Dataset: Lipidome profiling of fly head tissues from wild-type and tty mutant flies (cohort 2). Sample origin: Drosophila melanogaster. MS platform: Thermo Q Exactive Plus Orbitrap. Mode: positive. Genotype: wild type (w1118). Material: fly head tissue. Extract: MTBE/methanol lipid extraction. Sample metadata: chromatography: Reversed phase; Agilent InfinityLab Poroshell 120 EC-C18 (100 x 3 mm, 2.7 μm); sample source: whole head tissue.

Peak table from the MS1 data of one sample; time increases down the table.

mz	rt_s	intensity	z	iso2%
360.310	621	1.6e5	1	-
425.302	621	9.9e5	1	-
305.247	622	5.8e5	-	-
766.522	622	5.4e5	-	-
413.323	622	2.0e5	-	-
392.352	622	2.0e5	1	-
582.457	622	1.8e5	-	-
506.476	622	1.4e5	-	-
899.503	622	1.4e5	-	-
562.326	623	6.1e5	-	-
505.472	623	4.3e5	-	-
341.305	623	4.2e5	1	-
408.368	623	3.2e5	-	-
454.329	624	7.6e5	1	-
527.379	624	1.9e5	-	-
501.297	624	1.3e5	2	-
365.266	624	4.8e5	1	-
518.321	624	4.3e5	-	-
1007.604	624	2.5e5	-	-
306.250	624	1.5e5	-	-
451.302	624	1.2e5	-	-
464.313	625	7.0e5	-	-
520.279	625	4.1e5	1	-
745.011	625	3.5e5	1	-
580.291	625	3.5e5	1	-
608.290	625	3.5e5	1	-
542.321	625	3.1e5	1	-
564.314	625	2.1e5	-	-
545.340	625	2.1e5	-	-
563.330	625	1.8e5	-	-
602.273	625	1.7e5	-	-
985.622	625	4.5e5	1	19
327.229	625	3.8e5	1	-
369.297	625	2.5e5	-	-
569.428	625	1.9e5	1	-
583.444	625	1.7e5	-	-
604.314	625	1.4e5	1	-
505.463	625	1.4e5	-	-
1029.585	625	1.3e5	1	-
380.276	626	1.8e5	-	-
476.312	626	1.2e5	-	-
1008.607	626	1.2e5	-	-
744.509	627	4.1e5	1	-
536.320	627	1.3e5	-	-
588.340	627	1.3e5	-	-
506.312	627	5.2e5	-	-
355.183	627	2.8e5	-	-
465.316	627	2.3e5	-	-
538.431	628	2.1e5	1	-
329.221	628	1.4e5	-	-
394.344	628	1.2e5	-	-
527.291	628	4.4e5	-	-
465.207	629	2.1e5	-	-
375.304	630	1.8e5	-	-
318.191	631	5.9e5	-	-
406.201	631	3.0e5	-	-
550.386	631	2.6e5	-	-
415.154	631	1.4e5	1	87
411.303	631	1.2e5	-	-
623.401	631	7.0e5	-	-
399.182	631	6.7e5	-	-
541.366	631	5.9e5	1	8
572.368	631	1.8e5	-	-
699.387	631	1.5e5	-	-
826.493	631	1.4e5	1	-
393.315	631	1.3e5	1	-
700.985	632	2.1e5	-	-
654.475	632	1.7e5	-	-
339.169	632	4.5e5	1	-
317.179	632	3.9e5	1	-
333.151	632	2.1e5	-	-
722.496	633	3.4e5	2	-
624.405	633	2.7e5	-	-
400.185	633	1.6e5	-	-
705.404	633	1.3e5	-	-
304.261	633	4.4e5	-	-
451.318	633	4.1e5	1	-
653.472	633	4.0e5	-	-
377.199	633	3.5e5	1	-
411.325	633	2.7e5	1	-
700.483	633	2.4e5	1	-
435.269	633	2.3e5	1	-
617.384	633	2.3e5	1	-
325.213	633	2.2e5	-	-
379.262	633	2.2e5	1	-
494.404	633	2.1e5	1	-
430.389	633	1.6e5	-	-
499.360	633	1.6e5	-	-
683.410	633	1.6e5	-	-
443.261	633	1.3e5	-	-
528.344	633	1.2e5	1	-
376.342	634	2.3e5	1	-
319.185	634	2.3e5	-	-
487.201	634	2.1e5	-	-
332.287	635	1.1e6	1	-
369.240	635	1.1e6	1	9
481.185	635	1.7e5	-	-
628.194	635	1.3e5	-	-
395.330	635	9.5e5	1	-
530.321	635	2.1e5	-	-
371.219	635	1.5e5	-	-
683.542	635	1.3e5	-	-
349.237	636	2.2e5	-	-
377.320	637	3.0e5	1	-
317.208	638	2.3e5	-	-
678.470	638	1.8e5	2	-
934.630	638	1.4e5	2	-
914.640	638	1.3e5	1	-
303.289	640	2.4e5	-	-
450.378	640	1.8e5	1	-
656.457	640	1.2e5	-	-
325.271	641	3.9e5	-	-
599.402	641	2.6e5	1	-
365.266	641	2.3e5	-	-
577.420	641	1.8e5	1	-
320.316	641	1.4e5	-	-
318.938	641	1.2e5	-	-
912.617	641	1.6e5	2	-
375.182	643	4.5e5	-	-
463.201	643	2.6e5	1	-
891.105	643	2.3e5	1	-
419.261	643	1.6e5	-	-
870.614	643	1.2e5	1	-
315.169	643	2.9e5	-	-
575.402	643	2.9e5	1	-
353.200	644	3.0e5	1	-
381.370	645	3.6e5	-	-
300.199	645	3.4e5	-	-
364.343	645	2.7e5	-	-
457.185	645	2.1e5	-	-
553.420	645	2.0e5	-	-
391.154	645	1.3e5	-	-
441.207	645	1.3e5	-	-
891.607	645	1.3e5	-	-
461.285	645	4.0e5	1	-
382.201	645	2.8e5	-	-
388.341	645	1.3e5	-	-
890.604	647	2.3e5	-	-
323.255	647	1.7e5	-	-
456.404	647	8.0e5	1	5
402.357	647	5.7e5	1	-
847.079	647	3.4e5	-	-
405.278	647	3.1e5	-	-
518.475	647	2.8e5	-	-
407.349	647	2.1e5	-	-
429.336	647	2.0e5	1	-
655.488	647	1.4e5	1	-
326.305	648	1.9e5	-	-
868.590	648	3.0e5	2	-
337.270	648	1.8e5	-	-
595.314	648	1.2e5	-	-
756.967	649	2.3e5	1	-
450.333	649	9.5e5	-	-
517.472	649	8.4e5	-	-
471.352	649	8.2e5	-	-
555.449	649	6.4e5	1	-
979.645	649	5.0e5	-	-
544.337	649	4.0e5	1	-
518.321	649	3.1e5	-	-
387.328	649	2.9e5	-	-
376.333	649	2.2e5	-	-
735.989	649	2.2e5	2	-
847.580	649	2.1e5	-	-
368.425	649	1.8e5	1	-
487.819	649	1.6e5	-	-
826.587	649	1.6e5	1	-
742.968	649	1.4e5	-	-
542.321	650	2.6e5	-	-
869.593	650	1.9e5	-	-
528.282	650	1.3e5	-	-
359.306	650	1.3e5	-	-
734.986	650	5.6e5	2	-
594.311	650	3.6e5	-	-
746.478	650	3.2e5	2	-
406.352	650	2.1e5	1	24
547.356	650	1.9e5	-	-
969.657	650	1.9e5	-	-
397.253	650	1.9e5	-	-
946.671	650	1.6e5	2	-
570.468	650	1.6e5	-	-
990.635	650	1.2e5	2	-
550.334	651	3.2e5	-	-
723.995	651	2.5e5	2	-
735.574	651	2.1e5	-	-
595.940	651	2.1e5	-	-
479.329	651	1.7e5	2	-
516.306	651	1.3e5	-	-
517.366	651	6.1e5	-	-
566.312	651	5.0e5	-	-
487.317	651	4.0e5	-	-
846.577	651	3.7e5	-	-
411.308	651	3.4e5	1	-
825.567	651	2.4e5	-	-
588.294	651	2.0e5	-	-
980.146	651	1.7e5	2	-
468.665	651	1.3e5	-	-
958.165	652	5.5e5	2	-
745.977	652	4.0e5	-	-
968.653	652	3.2e5	2	-
1001.627	652	2.7e5	-	-
451.337	652	2.5e5	-	-
368.285	652	1.9e5	-	-
429.263	652	1.6e5	-	-
514.315	652	1.4e5	-	-
468.022	652	1.3e5	-	-
518.370	653	2.0e5	-	-
604.471	653	1.8e5	1	-
582.284	653	1.5e5	-	-
782.561	653	1.4e5	-	-
959.167	653	1.3e5	-	-
826.068	653	1.2e5	-	-
569.465	654	4.6e5	-	-
824.564	654	4.2e5	2	-
444.379	654	1.7e5	-	-
340.239	654	1.5e5	-	-
383.313	654	1.4e5	-	-
555.322	654	1.3e5	-	-
848.082	654	1.2e5	-	-
743.470	654	1.2e5	-	-
313.234	654	1.2e5	-	-
341.247	654	1.8e5	-	-
572.317	654	1.7e5	-	-
567.315	654	1.6e5	-	-
411.250	654	1.5e5	-	-
379.203	655	9.9e5	-	-
847.943	655	1.3e5	2	-
676.314	655	1.2e5	-	-
424.282	655	6.3e5	1	-
473.430	656	9.3e5	-	-
431.384	656	4.2e5	-	-
802.551	656	3.6e5	2	-
487.446	656	3.6e5	1	-
445.375	656	2.7e5	1	-
551.338	656	1.6e5	-	-
541.344	656	1.2e5	-	-
466.317	656	1.2e5	-	-
471.271	656	3.0e5	-	-
380.206	656	2.9e5	-	-
345.299	656	1.9e5	-	-
521.287	656	1.6e5	1	-
757.469	656	1.5e5	-	-
363.229	657	1.1e6	1	-
372.289	657	1.3e5	-	-
386.305	657	6.8e5	1	-
474.433	657	2.7e5	1	-
432.387	657	1.3e5	-	-
459.415	657	1.2e5	-	-
367.281	658	6.7e5	-	-
379.335	658	1.3e5	-	-
399.177	659	1.6e5	-	-
355.284	659	4.1e5	1	-
780.538	659	3.5e5	1	-
396.280	659	2.6e5	-	-
390.321	659	2.6e5	1	-
424.263	659	1.7e5	-	-
387.303	659	1.3e5	-	-
494.360	660	3.3e5	-	-
362.326	660	1.5e5	-	-
379.251	661	4.6e5	-	-
533.504	661	3.1e5	-	-
814.530	661	2.7e5	1	-
417.169	661	2.5e5	1	64
703.419	661	2.4e5	-	-
323.255	661	2.3e5	-	-
687.441	661	1.8e5	-	-
413.319	661	1.8e5	1	-
363.274	661	1.5e5	-	-
446.280	661	1.3e5	-	-
543.382	662	1.1e6	1	6
379.215	662	9.9e5	-	-
319.194	662	3.9e5	-	-
335.166	662	3.3e5	-	-
709.436	662	3.0e5	1	-
781.040	662	2.9e5	-	-
758.525	662	2.8e5	-	-
337.167	662	2.3e5	1	39
637.388	662	1.9e5	-	-
622.418	662	1.9e5	1	-
369.218	662	1.6e5	-	-
423.188	662	1.5e5	1	-
600.437	662	1.4e5	-	-
685.425	662	1.4e5	1	-
643.407	662	1.4e5	1	-
639.388	662	1.3e5	1	42
621.425	662	1.3e5	1	48
385.219	662	1.2e5	-	-
786.531	662	1.2e5	1	-
621.415	664	5.0e5	-	-
363.237	664	3.7e5	-	-
649.457	664	1.5e5	-	-
759.027	665	2.9e5	2	-
597.400	666	4.3e5	1	-
305.244	666	4.1e5	1	-
599.434	666	3.5e5	-	-
421.292	666	3.3e5	1	-
602.356	666	3.1e5	1	-
736.512	666	2.4e5	2	-
380.218	666	2.2e5	-	-
618.330	666	2.2e5	1	-
469.330	666	1.7e5	-	-
1034.412	666	1.6e5	1	-
467.223	666	1.3e5	-	-
497.287	666	2.3e5	1	-
416.336	666	1.5e5	1	-
445.277	667	3.9e5	-	-
1029.457	668	2.2e5	1	-
489.217	668	3.0e5	-	-
362.302	668	2.0e5	1	-
425.285	668	1.4e5	-	-
710.530	669	2.0e5	1	-
490.311	669	1.2e5	-	-
574.384	670	1.6e5	-	-
552.402	670	2.7e5	1	-
483.200	670	1.8e5	-	-
431.384	671	6.4e5	1	-
319.224	672	1.9e5	-	-
306.276	672	4.6e5	1	-
714.499	672	1.7e5	2	-
423.344	673	1.6e5	-	-
313.211	673	1.3e5	1	-
459.415	673	1.2e5	-	-
610.488	673	1.2e5	-	-
487.446	674	4.3e5	1	-
692.486	674	1.6e5	1	-
482.360	675	2.5e5	-	-
554.319	675	1.3e5	-	-
344.984	676	1.4e5	-	-
532.337	677	4.3e5	1	-
566.462	678	1.4e5	-	-
925.519	678	1.8e5	-	-
905.121	678	1.5e5	-	-
958.456	679	3.1e5	1	24
356.292	679	1.5e5	-	-
411.299	680	6.0e5	1	38
406.344	680	2.5e5	-	-
389.317	680	2.3e5	-	-
916.409	680	2.0e5	1	16
904.620	680	1.8e5	1	-
943.420	680	1.5e5	-	-
939.910	680	1.2e5	2	-
902.896	681	7.1e5	-	-
906.376	681	4.7e5	-	-
524.306	681	2.3e5	-	-
906.878	681	1.8e5	-	-
944.417	681	1.7e5	-	-
518.347	682	3.8e5	-	-
948.852	682	1.7e5	2	-
919.388	682	1.6e5	2	-
1046.962	682	4.1e5	2	-
883.610	682	1.2e5	-	-
523.303	683	6.7e5	-	-
989.352	683	6.5e5	1	26
908.853	683	5.6e5	-	-
903.899	683	2.1e5	-	-
310.310	683	5.4e5	1	-
918.887	683	1.3e5	-	-
343.284	683	1.2e5	-	-
1046.460	684	2.8e5	1	-
443.223	684	1.7e5	1	-
1185.571	684	2.7e5	1	-
333.295	684	1.5e5	-	-
948.350	684	1.3e5	-	-
341.305	685	3.2e5	-	-
377.197	685	3.2e5	-	-
377.345	685	2.2e5	-	-
365.266	685	1.5e5	-	-
519.351	685	1.2e5	-	-
522.436	685	1.7e5	1	-
478.177	686	2.8e5	-	-
317.185	686	2.1e5	-	-
459.200	686	2.0e5	-	-
463.300	686	1.5e5	1	-
547.458	686	1.4e5	1	-
359.315	686	1.1e6	1	-
376.342	686	9.7e5	-	-
332.292	686	7.1e5	-	-
415.273	686	2.7e5	-	-
355.215	686	2.5e5	-	-
579.433	686	2.2e5	1	-
860.594	686	2.0e5	1	-
397.271	686	1.9e5	1	-
882.607	686	1.9e5	2	-
459.352	686	1.5e5	-	-
437.255	686	1.5e5	-	-
465.217	687	3.0e5	1	-
421.277	687	2.5e5	1	17
465.207	687	1.6e5	-	-
540.344	687	1.6e5	-	-
433.335	687	3.7e5	-	-
411.325	687	2.0e5	-	-
861.095	688	2.2e5	1	-
460.363	689	1.2e5	1	-
452.321	689	3.1e5	-	-
838.580	689	2.3e5	2	-
545.504	690	3.8e5	1	-
502.410	690	1.6e5	-	-
557.209	691	2.3e5	-	-
605.449	691	1.7e5	1	-
562.164	691	1.9e5	1	-
429.336	692	1.9e5	-	-
